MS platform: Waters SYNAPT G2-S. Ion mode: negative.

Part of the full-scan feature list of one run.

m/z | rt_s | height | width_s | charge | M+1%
547.011 | 229 | 2.4e2 | 19 | - | -
301.995 | 229 | 2.3e2 | 5 | - | -
644.168 | 230 | 1.8e3 | 7 | - | -
175.025 | 230 | 1.4e3 | 18 | - | -
269.139 | 230 | 8.6e2 | 5 | - | -
288.017 | 230 | 4.6e2 | 9 | - | -
485.103 | 231 | 2.9e3 | 6 | 1 | 32
307.132 | 231 | 7.7e2 | 11 | - | -
553.041 | 231 | 4.8e2 | 6 | - | -
873.195 | 231 | 3.6e2 | 10 | - | -
124.007 | 231 | 2.1e2 | 17 | - | -
321.009 | 233 | 2.4e3 | 20 | - | -
189.112 | 233 | 9.4e2 | 4 | - | -
517.087 | 233 | 5.0e2 | 6 | - | -
303.216 | 233 | 3.8e2 | 6 | - | -
363.074 | 233 | 3.4e2 | 21 | - | -
450.178 | 233 | 2.9e2 | 5 | - | -
204.004 | 233 | 2.9e2 | 17 | - | -
509.162 | 233 | 2.8e2 | 9 | - | -
266.106 | 233 | 2.6e2 | 13 | - | -
627.144 | 233 | 2.5e2 | 12 | - | -
359.168 | 233 | 2.4e2 | 5 | - | -
245.139 | 234 | 2.3e3 | 6 | - | -
380.172 | 234 | 2.3e3 | 9 | 1 | 21
447.126 | 234 | 7.8e2 | 5 | - | -
218.048 | 234 | 6.7e2 | 28 | - | -
346.131 | 234 | 6.6e2 | 10 | - | -
405.174 | 234 | 5.4e2 | 5 | - | -
160.040 | 234 | 2.1e2 | 11 | - | -
607.127 | 234 | 2.1e2 | 15 | - | -
256.154 | 235 | 2.8e3 | 7 | 1 | 16
186.113 | 235 | 2.3e3 | 4 | - | -
387.199 | 235 | 1.9e3 | 6 | - | -
401.179 | 235 | 1.8e3 | 7 | 1 | 20
193.035 | 235 | 1.8e3 | 4 | - | -
323.006 | 235 | 4.1e2 | 13 | - | -
241.053 | 235 | 2.9e2 | 17 | - | -
374.086 | 236 | 1.0e3 | 4 | - | -
322.126 | 236 | 8.3e2 | 4 | - | -
287.148 | 236 | 6.7e2 | 5 | - | -
451.156 | 236 | 4.8e2 | 6 | - | -
268.118 | 236 | 4.2e2 | 5 | - | -
226.029 | 236 | 3.2e2 | 16 | - | -
194.906 | 236 | 2.4e2 | 16 | - | -
285.180 | 237 | 2.0e3 | 4 | - | -
447.090 | 237 | 9.7e2 | 4 | - | -
241.145 | 237 | 3.4e2 | 8 | - | -
251.128 | 238 | 1.7e3 | 4 | - | -
197.081 | 238 | 5.8e2 | 6 | - | -
403.193 | 238 | 5.6e2 | 5 | - | -
290.999 | 238 | 2.8e2 | 17 | - | -
345.157 | 238 | 2.1e2 | 6 | - | -
261.111 | 238 | 2.1e2 | 7 | - | -
282.133 | 239 | 1.5e3 | 5 | - | -
591.165 | 239 | 1.3e3 | 5 | - | -
505.094 | 239 | 1.2e3 | 5 | - | -
347.133 | 239 | 8.8e2 | 6 | - | -
199.097 | 239 | 6.9e2 | 6 | - | -
349.182 | 239 | 3.8e2 | 9 | - | -
387.127 | 239 | 2.7e2 | 7 | - | -
199.996 | 239 | 2.7e2 | 7 | - | -
503.114 | 240 | 2.3e3 | 3 | 1 | 27
418.206 | 240 | 9.1e2 | 7 | - | -
194.082 | 240 | 8.2e2 | 35 | - | -
457.110 | 240 | 6.8e2 | 6 | - | -
315.189 | 240 | 4.3e2 | 5 | - | -
349.186 | 240 | 4.0e2 | 12 | - | -
247.155 | 240 | 3.4e2 | 8 | - | -
547.140 | 240 | 3.2e2 | 4 | - | -
283.154 | 240 | 2.9e2 | 10 | - | -
167.107 | 240 | 2.7e2 | 8 | - | -
541.023 | 240 | 2.6e2 | 22 | - | -
273.133 | 240 | 2.4e2 | 5 | - | -
257.818 | 240 | 2.2e2 | 5 | - | -
347.170 | 241 | 7.4e2 | 6 | - | -
593.182 | 241 | 6.4e2 | 5 | - | -
270.133 | 241 | 5.0e2 | 6 | - | -
322.012 | 241 | 4.7e2 | 18 | - | -
219.845 | 241 | 3.4e2 | 7 | - | -
427.191 | 241 | 3.4e2 | 11 | - | -
270.828 | 241 | 3.2e2 | 10 | - | -
431.192 | 241 | 3.0e2 | 24 | - | -
152.917 | 241 | 2.6e2 | 24 | - | -
463.087 | 241 | 2.3e2 | 17 | - | -
256.154 | 242 | 1.9e3 | 6 | - | -
475.085 | 242 | 3.2e2 | 6 | - | -
316.122 | 242 | 2.8e2 | 6 | - | -
435.134 | 242 | 2.6e2 | 10 | - | -
465.193 | 244 | 2.4e3 | 5 | - | -
185.118 | 244 | 2.0e3 | 11 | - | -
167.071 | 244 | 1.2e3 | 5 | - | -
276.087 | 244 | 1.1e3 | 5 | - | -
373.149 | 244 | 1.1e3 | 4 | - | -
435.126 | 244 | 7.8e2 | 13 | 1 | 39
447.124 | 244 | 7.6e2 | 5 | - | -
361.184 | 244 | 7.4e2 | 6 | - | -
266.138 | 244 | 7.2e2 | 8 | - | -
208.098 | 244 | 5.7e2 | 8 | - | -
270.019 | 244 | 5.5e2 | 5 | - | -
625.136 | 244 | 4.6e2 | 5 | - | -
255.159 | 244 | 3.5e2 | 14 | - | -
287.184 | 244 | 3.3e2 | 5 | - | -
270.991 | 244 | 2.6e2 | 18 | - | -
273.169 | 244 | 2.5e2 | 7 | - | -
442.956 | 244 | 2.3e2 | 7 | - | -
301.001 | 244 | 2.2e2 | 28 | - | -
170.082 | 245 | 2.4e3 | 3 | - | -
323.010 | 245 | 2.2e3 | 6 | - | -
307.045 | 245 | 2.1e3 | 6 | - | -
169.087 | 245 | 1.9e3 | 6 | - | -
271.049 | 245 | 1.7e3 | 7 | 1 | 16
225.053 | 245 | 1.5e3 | 5 | - | -
329.027 | 245 | 1.2e3 | 6 | - | -
344.993 | 245 | 1.0e3 | 6 | - | -
348.147 | 245 | 8.9e2 | 11 | - | -
461.107 | 245 | 8.9e2 | 5 | 1 | 28
413.145 | 245 | 7.7e2 | 5 | - | -
265.002 | 245 | 6.4e2 | 7 | - | -
337.976 | 245 | 6.3e2 | 6 | - | -
287.021 | 245 | 6.0e2 | 9 | - | -
143.108 | 245 | 5.5e2 | 6 | - | -
277.066 | 245 | 5.2e2 | 10 | - | -
406.205 | 245 | 4.6e2 | 5 | - | -
577.152 | 245 | 4.4e2 | 6 | - | -
349.148 | 245 | 4.4e2 | 10 | - | -
332.019 | 245 | 4.2e2 | 3 | - | -
259.027 | 245 | 3.5e2 | 26 | - | -
420.978 | 245 | 3.4e2 | 6 | - | -
360.966 | 245 | 2.8e2 | 5 | - | -
135.045 | 245 | 2.7e2 | 28 | - | -
262.986 | 245 | 2.6e2 | 11 | - | -
411.976 | 245 | 2.5e2 | 5 | - | -
355.048 | 245 | 2.3e2 | 6 | - | -
321.154 | 246 | 1.5e3 | 9 | - | -
427.196 | 246 | 5.3e2 | 6 | - | -
417.210 | 246 | 5.3e2 | 8 | - | -
123.081 | 246 | 5.0e2 | 4 | - | -
271.154 | 246 | 4.3e2 | 17 | - | -
319.138 | 246 | 4.3e2 | 11 | - | -
695.176 | 246 | 2.7e2 | 6 | - | -
363.104 | 247 | 2.9e3 | 5 | 1 | 26
175.025 | 247 | 2.2e3 | 5 | - | -
113.024 | 247 | 2.0e3 | 5 | - | -
242.139 | 247 | 1.4e3 | 5 | - | -
551.205 | 247 | 1.3e3 | 4 | 1 | 29
165.092 | 247 | 1.1e3 | 5 | - | -
477.043 | 247 | 1.0e3 | 5 | - | -
351.017 | 247 | 8.2e2 | 17 | - | -
357.072 | 247 | 8.1e2 | 4 | - | -
483.051 | 247 | 8.0e2 | 5 | - | -
581.016 | 247 | 6.8e2 | 4 | - | -
379.079 | 247 | 4.3e2 | 4 | - | -
671.152 | 247 | 3.2e2 | 4 | - | -
463.083 | 247 | 3.0e2 | 13 | - | -
259.154 | 247 | 2.7e2 | 5 | - | -
263.005 | 247 | 2.6e2 | 16 | - | -
213.112 | 247 | 2.6e2 | 7 | - | -
275.022 | 247 | 2.5e2 | 16 | - | -
409.108 | 248 | 2.2e3 | 5 | 1 | 15
311.113 | 248 | 1.1e3 | 5 | - | -
425.076 | 248 | 5.3e2 | 5 | - | -
583.128 | 248 | 5.3e2 | 6 | - | -
399.164 | 248 | 4.3e2 | 8 | - | -
491.999 | 248 | 4.3e2 | 4 | - | -
523.040 | 248 | 4.3e2 | 4 | - | -
431.091 | 248 | 3.5e2 | 5 | - | -
323.111 | 248 | 3.4e2 | 4 | - | -
429.211 | 248 | 3.0e2 | 8 | - | -
213.003 | 248 | 2.8e2 | 24 | - | -
547.010 | 248 | 2.3e2 | 10 | - | -
147.046 | 248 | 2.2e2 | 10 | - | -
179.035 | 248 | 2.2e2 | 29 | - | -
280.117 | 248 | 2.1e2 | 7 | - | -
294.135 | 249 | 4.6e2 | 6 | - | -
507.146 | 249 | 3.6e2 | 4 | - | -
241.108 | 249 | 2.8e2 | 9 | - | -
415.193 | 249 | 2.4e2 | 9 | - | -
243.122 | 249 | 2.0e2 | 13 | - | -
184.098 | 250 | 1.3e3 | 4 | - | -
418.206 | 250 | 1.2e3 | 5 | - | -
196.097 | 250 | 6.9e2 | 6 | - | -
228.123 | 250 | 5.6e2 | 9 | - | -
186.113 | 250 | 5.3e2 | 4 | - | -
526.034 | 250 | 4.9e2 | 26 | - | -
130.966 | 250 | 4.7e2 | 27 | - | -
375.163 | 250 | 4.3e2 | 8 | - | -
267.123 | 250 | 4.1e2 | 11 | - | -
193.035 | 250 | 3.8e2 | 6 | - | -
271.060 | 250 | 3.2e2 | 4 | - | -
315.180 | 250 | 2.1e2 | 25 | - | -
389.142 | 251 | 1.5e3 | 6 | 1 | 20
174.956 | 251 | 1.1e3 | 42 | - | -
383.168 | 251 | 4.2e2 | 11 | - | -
358.840 | 251 | 2.4e2 | 14 | - | -
219.845 | 251 | 2.1e2 | 10 | - | -
263.128 | 252 | 3.1e3 | 5 | 1 | 24
266.103 | 252 | 1.5e3 | 5 | - | -
305.123 | 252 | 8.6e2 | 5 | - | -
207.012 | 252 | 7.6e2 | 23 | - | -
199.098 | 252 | 6.8e2 | 7 | - | -
239.128 | 252 | 5.7e2 | 6 | - | -
405.209 | 252 | 4.6e2 | 5 | - | -
146.961 | 252 | 2.2e2 | 24 | - | -
219.139 | 253 | 1.2e3 | 5 | - | -
139.076 | 253 | 9.0e2 | 7 | - | -
345.151 | 253 | 5.0e2 | 5 | - | -
587.103 | 253 | 3.3e2 | 6 | - | -
155.024 | 253 | 2.5e2 | 15 | - | -
204.006 | 253 | 2.1e2 | 9 | - | -
489.137 | 255 | 1.9e3 | 6 | - | -
214.108 | 255 | 1.6e3 | 5 | - | -
377.179 | 255 | 6.2e2 | 5 | - | -
129.092 | 255 | 6.0e2 | 5 | - | -
201.112 | 255 | 5.1e2 | 8 | - | -
429.173 | 255 | 3.1e2 | 14 | - | -
289.001 | 255 | 2.9e2 | 35 | - | -
395.023 | 255 | 2.6e2 | 9 | - | -
314.031 | 255 | 2.4e2 | 12 | - | -
370.982 | 255 | 2.4e2 | 17 | - | -
173.081 | 256 | 1.2e3 | 5 | - | -
251.128 | 256 | 7.3e2 | 6 | - | -
334.057 | 256 | 6.0e2 | 6 | - | -
249.077 | 256 | 3.5e2 | 5 | - | -
236.970 | 256 | 2.1e2 | 9 | - | -
371.168 | 257 | 7.1e2 | 8 | - | -
241.882 | 257 | 3.9e2 | 7 | - | -
341.124 | 257 | 3.2e2 | 7 | - | -
194.082 | 258 | 1.8e3 | 4 | - | -
164.071 | 258 | 7.8e2 | 37 | - | -
247.838 | 258 | 5.2e2 | 16 | - | -
359.170 | 258 | 4.8e2 | 6 | - | -
278.103 | 258 | 4.2e2 | 4 | - | -
243.123 | 258 | 4.0e2 | 7 | - | -
347.171 | 258 | 4.0e2 | 6 | - | -
241.050 | 258 | 3.9e2 | 28 | - | -
262.068 | 258 | 3.6e2 | 4 | - | -
615.060 | 259 | 1.3e3 | 4 | 1 | 26
171.103 | 259 | 8.5e2 | 4 | - | -
184.097 | 259 | 7.1e2 | 7 | - | -
268.154 | 259 | 6.5e2 | 4 | 1 | 20
515.078 | 259 | 3.9e2 | 6 | - | -
268.036 | 259 | 2.7e2 | 9 | - | -
468.949 | 259 | 2.4e2 | 9 | - | -
453.171 | 260 | 2.3e3 | 5 | 1 | 16
361.148 | 260 | 1.7e3 | 4 | - | -
346.130 | 260 | 7.8e2 | 14 | - | -
515.143 | 260 | 5.2e2 | 4 | - | -
373.147 | 260 | 4.6e2 | 12 | - | -
393.070 | 260 | 4.0e2 | 13 | - | -
155.021 | 260 | 3.9e2 | 10 | - | -
260.988 | 260 | 3.7e2 | 20 | - | -
485.106 | 260 | 3.1e2 | 7 | - | -
289.164 | 260 | 2.6e2 | 4 | - | -
521.111 | 260 | 2.1e2 | 6 | - | -
483.150 | 261 | 1.0e3 | 8 | - | -
254.139 | 261 | 8.6e2 | 10 | - | -
345.153 | 261 | 5.1e2 | 8 | - | -
153.092 | 261 | 3.1e2 | 10 | - | -
236.082 | 262 | 1.8e3 | 9 | - | -
137.024 | 262 | 1.3e3 | 8 | - | -
314.059 | 262 | 7.4e2 | 10 | - | -
271.118 | 262 | 3.4e2 | 5 | - | -
380.028 | 262 | 3.1e2 | 9 | 1 | 38
388.165 | 262 | 2.4e2 | 6 | - | -
345.117 | 263 | 2.7e3 | 6 | - | -
277.128 | 263 | 1.3e3 | 5 | - | -
243.080 | 263 | 6.8e2 | 4 | - | -
284.151 | 263 | 5.5e2 | 6 | - | -
465.064 | 263 | 4.7e2 | 5 | - | -
280.071 | 263 | 4.5e2 | 7 | - | -
556.108 | 263 | 3.6e2 | 7 | - | -
358.047 | 263 | 2.4e2 | 8 | - | -
336.019 | 263 | 2.4e2 | 8 | - | -
309.061 | 264 | 1.1e3 | 4 | - | -
199.097 | 264 | 7.7e2 | 5 | - | -
522.197 | 264 | 6.9e2 | 9 | 1 | 34
347.133 | 264 | 6.5e2 | 8 | - | -
390.082 | 264 | 3.6e2 | 7 | - | -
292.118 | 264 | 3.2e2 | 7 | - | -
351.995 | 264 | 3.2e2 | 8 | - | -
477.996 | 264 | 2.8e2 | 10 | - | -
252.944 | 264 | 2.1e2 | 16 | - | -
321.153 | 266 | 1.6e3 | 6 | - | -
385.148 | 266 | 1.0e3 | 6 | 1 | 25
459.090 | 266 | 7.7e2 | 5 | - | -
327.106 | 266 | 6.5e2 | 4 | - | -
202.050 | 266 | 3.3e2 | 31 | - | -
135.009 | 267 | 1.7e3 | 30 | - | -
265.143 | 267 | 4.6e2 | 3 | - | -
409.205 | 267 | 2.6e2 | 6 | - | -
322.842 | 267 | 2.4e2 | 10 | - | -
435.220 | 268 | 1.2e3 | 5 | - | -
449.105 | 268 | 5.7e2 | 5 | - | -
529.131 | 268 | 5.0e2 | 8 | - | -
223.098 | 268 | 4.8e2 | 5 | - | -
245.138 | 268 | 3.2e2 | 10 | - | -
276.848 | 268 | 3.0e2 | 7 | - | -
547.071 | 268 | 2.7e2 | 4 | - | -
232.875 | 269 | 7.7e2 | 21 | - | -
223.061 | 269 | 5.4e2 | 8 | - | -
352.822 | 269 | 5.3e2 | 30 | - | -
433.204 | 269 | 5.1e2 | 5 | - | -
373.185 | 269 | 4.7e2 | 7 | - | -
285.169 | 269 | 3.0e2 | 10 | - | -
363.164 | 269 | 2.7e2 | 9 | - | -
168.890 | 269 | 2.5e2 | 23 | - | -
245.858 | 269 | 2.5e2 | 13 | - | -
203.128 | 270 | 2.5e3 | 4 | - | -
230.139 | 270 | 8.8e2 | 4 | - | -
185.118 | 270 | 8.7e2 | 5 | - | -
260.873 | 270 | 7.5e2 | 30 | - | -
283.118 | 270 | 6.9e2 | 4 | - | -
194.045 | 270 | 6.4e2 | 4 | - | -
461.203 | 270 | 5.1e2 | 4 | - | -
323.076 | 270 | 3.7e2 | 4 | - | -
235.941 | 270 | 3.4e2 | 11 | - | -
231.123 | 270 | 3.1e2 | 6 | - | -
299.184 | 270 | 2.9e2 | 5 | - | -
270.049 | 271 | 5.6e2 | 13 | - | -
425.143 | 271 | 5.2e2 | 8 | - | -
543.040 | 271 | 3.7e2 | 42 | - | -
110.032 | 271 | 2.8e2 | 14 | - | -
150.055 | 271 | 2.5e2 | 4 | - | -
241.144 | 271 | 2.5e2 | 5 | - | -
179.882 | 271 | 2.2e2 | 17 | - | -
273.170 | 272 | 1.1e3 | 6 | - | -
218.905 | 272 | 5.0e2 | 40 | - | -
252.942 | 272 | 3.5e2 | 7 | - | -
301.146 | 272 | 3.2e2 | 4 | - | -
271.115 | 272 | 2.5e2 | 6 | - | -
405.176 | 272 | 2.4e2 | 8 | - | -
206.028 | 272 | 2.3e2 | 4 | - | -
527.037 | 272 | 2.2e2 | 11 | - | -
447.127 | 273 | 2.1e3 | 4 | 1 | 29
525.030 | 273 | 1.5e3 | 77 | - | -
234.974 | 273 | 1.3e3 | 17 | - | -
508.050 | 273 | 1.1e3 | 6 | - | -
330.840 | 273 | 9.0e2 | 76 | - | -
243.123 | 273 | 8.8e2 | 6 | - | -
199.097 | 273 | 7.6e2 | 8 | - | -
379.011 | 273 | 7.3e2 | 20 | - | -
419.031 | 273 | 6.1e2 | 5 | - | -
502.030 | 273 | 5.9e2 | 6 | - | -
336.857 | 273 | 5.2e2 | 27 | - | -
259.993 | 273 | 4.6e2 | 17 | - | -
373.148 | 273 | 4.4e2 | 8 | - | -
427.194 | 273 | 4.0e2 | 8 | - | -
349.082 | 273 | 2.4e2 | 11 | - | -
198.113 | 274 | 2.8e3 | 5 | 1 | 10
212.002 | 274 | 1.9e3 | 41 | - | -
473.068 | 274 | 1.7e3 | 6 | 1 | 19
387.164 | 274 | 1.5e3 | 5 | 1 | 28
380.172 | 274 | 1.2e3 | 8 | - | -
404.076 | 274 | 1.0e3 | 5 | - | -
398.110 | 274 | 9.9e2 | 4 | - | -
450.070 | 274 | 8.9e2 | 6 | - | -
260.989 | 274 | 8.1e2 | 19 | - | -
297.039 | 274 | 5.9e2 | 6 | - | -
155.108 | 274 | 5.3e2 | 8 | - | -
248.989 | 274 | 4.6e2 | 14 | - | -
155.017 | 274 | 3.1e2 | 14 | - | -
420.037 | 274 | 3.1e2 | 4 | - | -
298.042 | 274 | 2.1e2 | 7 | - | -
109.029 | 275 | 2.6e3 | 35 | - | -
477.255 | 275 | 1.6e3 | 5 | - | -
327.137 | 275 | 8.3e2 | 5 | - | -
431.189 | 275 | 7.7e2 | 5 | - | -
403.158 | 275 | 5.7e2 | 6 | - | -
551.266 | 275 | 5.5e2 | 5 | - | -
433.113 | 275 | 4.0e2 | 6 | - | -
267.123 | 275 | 3.7e2 | 12 | - | -
155.025 | 275 | 3.4e2 | 8 | - | -
273.983 | 275 | 2.9e2 | 18 | - | -
318.061 | 275 | 2.5e2 | 6 | - | -
383.169 | 277 | 2.2e3 | 5 | 1 | 18
457.181 | 277 | 9.8e2 | 5 | - | -
329.064 | 277 | 4.8e2 | 5 | - | -
331.035 | 277 | 3.4e2 | 5 | - | -
508.220 | 277 | 2.9e2 | 11 | - | -
142.124 | 278 | 2.5e3 | 5 | 1 | 10
254.100 | 278 | 2.3e3 | 5 | 1 | 13
435.221 | 278 | 1.7e3 | 5 | - | -
316.070 | 278 | 1.3e3 | 5 | - | -
286.037 | 278 | 1.2e3 | 5 | 1 | 31
505.095 | 278 | 1.1e3 | 6 | - | -
419.993 | 278 | 1.1e3 | 5 | - | -
336.991 | 278 | 6.5e2 | 5 | - | -
238.891 | 278 | 6.5e2 | 20 | - | -
270.829 | 278 | 5.0e2 | 32 | - | -
236.093 | 278 | 4.4e2 | 16 | - | -
319.139 | 278 | 4.0e2 | 7 | - | -
328.044 | 278 | 3.5e2 | 5 | - | -
256.069 | 278 | 2.8e2 | 12 | - | -
396.030 | 278 | 2.8e2 | 4 | - | -
542.106 | 278 | 2.7e2 | 5 | - | -
598.121 | 278 | 2.4e2 | 21 | - | -
368.031 | 279 | 1.2e3 | 6 | - | -
295.129 | 279 | 9.7e2 | 4 | - | -
395.162 | 279 | 9.2e2 | 5 | - | -
194.927 | 279 | 6.4e2 | 31 | - | -
